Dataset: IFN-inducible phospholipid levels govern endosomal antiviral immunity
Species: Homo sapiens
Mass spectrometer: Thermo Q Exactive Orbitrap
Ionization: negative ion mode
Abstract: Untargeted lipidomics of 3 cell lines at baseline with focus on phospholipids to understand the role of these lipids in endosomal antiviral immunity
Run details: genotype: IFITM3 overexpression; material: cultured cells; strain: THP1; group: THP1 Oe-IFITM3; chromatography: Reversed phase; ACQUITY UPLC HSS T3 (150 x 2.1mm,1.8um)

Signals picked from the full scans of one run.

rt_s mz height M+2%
256 257.177 9.2e3 -
257 192.959 4.3e3 -
257 267.198 2.8e4 -
257 1265.983 6.2e3 -
257 309.281 5.0e3 -
258 481.268 1.0e4 -
258 171.027 5.1e3 -
258 187.889 4.2e3 -
259 251.134 1.0e4 -
260 242.185 6.0e3 -
260 479.303 8.7e3 -
260 213.016 4.3e3 -
261 1380.995 5.1e3 -
262 385.966 4.6e3 -
262 233.868 6.6e3 -
262 362.166 5.4e3 -
263 211.146 4.5e3 -
263 293.180 5.6e3 -
265 296.224 1.3e4 -
266 297.208 7.4e3 -
266 506.992 6.8e3 -
266 534.987 6.1e3 -
266 374.247 8.3e3 -
267 255.248 6.2e3 -
267 222.977 4.5e3 -
267 295.139 1.1e4 -
269 237.975 4.9e3 -
269 194.883 4.4e3 -
269 249.150 5.6e3 -
269 232.870 4.1e3 -
270 207.012 5.2e3 -
270 158.978 4.9e3 -
270 453.953 4.6e3 -
271 371.950 5.2e3 -
271 311.137 4.5e3 -
271 194.094 4.2e3 -
271 283.139 1.6e4 -
272 524.301 4.6e3 -
272 339.328 4.1e3 -
272 150.067 1.9e4 -
272 203.094 5.3e3 -
272 157.098 4.7e3 -
272 231.126 4.5e3 -
273 267.198 2.4e4 -
273 255.220 6.2e3 -
273 237.951 5.0e3 -
273 181.947 4.5e3 -
273 241.120 5.0e3 -
273 255.223 4.5e3 -
274 165.092 4.5e3 -
275 293.214 1.7e4 -
275 317.214 6.0e3 -
275 250.146 4.4e3 -
275 202.030 5.2e3 -
275 760.517 4.5e3 -
276 271.942 7.4e3 -
276 397.110 4.7e3 -
276 342.130 4.5e3 -
276 163.040 4.3e3 -
277 150.067 1.8e4 -
278 255.247 6.1e3 -
278 315.255 4.7e3 -
278 201.062 4.5e3 -
278 211.134 8.9e4 -
278 167.144 1.4e4 -
278 222.125 5.3e3 -
278 170.118 4.6e3 -
279 789.551 5.3e3 -
279 309.147 5.1e3 -
280 313.182 7.3e3 -
280 289.088 5.4e3 -
281 207.139 8.6e3 -
281 174.002 6.7e3 -
281 453.954 4.3e3 -
282 379.235 7.1e4 -
282 365.220 2.8e4 -
282 150.067 2.2e4 -
282 319.214 5.6e3 -
282 387.288 5.5e4 -
282 341.282 6.5e3 -
283 219.978 5.1e3 -
283 311.137 5.0e3 -
283 398.984 4.8e3 -
283 1165.991 4.2e3 -
284 257.213 8.8e3 -
284 220.914 4.2e3 -
285 325.151 4.3e3 -
286 473.220 2.0e4 -
286 459.204 8.3e3 -
286 225.008 5.3e3 -
286 211.064 4.2e3 -
287 307.160 1.5e4 -
287 399.277 6.0e3 -
287 310.240 7.9e3 -
287 243.161 5.9e3 -
289 289.947 7.2e3 -
289 255.247 6.7e3 -
289 270.976 5.1e3 -
289 250.146 4.4e3 -
289 185.155 4.5e4 -
